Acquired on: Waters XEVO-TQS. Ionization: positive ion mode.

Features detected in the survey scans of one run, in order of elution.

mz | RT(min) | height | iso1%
219.113 | 3.73 | 3.4e6 | -
128.242 | 3.73 | 3.3e6 | -
165.962 | 3.73 | 2.2e6 | -
112.808 | 3.73 | 1.9e6 | -
60.484 | 3.74 | 2.5e6 | -
133.878 | 3.74 | 2.4e6 | -
131.252 | 3.74 | 2.3e6 | -
112.872 | 3.74 | 2.2e6 | -
115.626 | 3.76 | 3.2e6 | -
161.479 | 3.76 | 2.6e6 | -
143.548 | 3.76 | 2.6e6 | -
123.503 | 3.76 | 2.5e6 | -
131.957 | 3.76 | 2.0e6 | -
105.891 | 3.76 | 1.9e6 | -
131.060 | 3.78 | 3.0e6 | -
140.666 | 3.78 | 2.7e6 | -
85.141 | 3.79 | 4.2e6 | -
130.099 | 3.79 | 3.0e6 | -
87.831 | 3.79 | 2.9e6 | -
100.192 | 3.79 | 2.8e6 | -
88.279 | 3.79 | 2.4e6 | -
96.733 | 3.79 | 2.1e6 | -
183.316 | 3.79 | 1.9e6 | -
184.405 | 3.81 | 2.8e6 | -
118.956 | 3.81 | 2.1e6 | -
128.819 | 3.81 | 1.9e6 | -
131.124 | 3.83 | 3.1e6 | -
143.804 | 3.83 | 2.7e6 | -
96.925 | 3.83 | 2.5e6 | -
87.639 | 3.83 | 2.2e6 | -
217.064 | 3.83 | 1.9e6 | -
60.868 | 3.84 | 4.6e6 | -
55.681 | 3.84 | 2.6e6 | -
144.188 | 3.84 | 2.5e6 | -
87.575 | 3.84 | 2.2e6 | -
218.857 | 3.84 | 2.0e6 | -
87.767 | 3.86 | 4.0e6 | -
88.087 | 3.86 | 3.3e6 | -
88.215 | 3.86 | 3.3e6 | -
219.177 | 3.86 | 3.1e6 | -
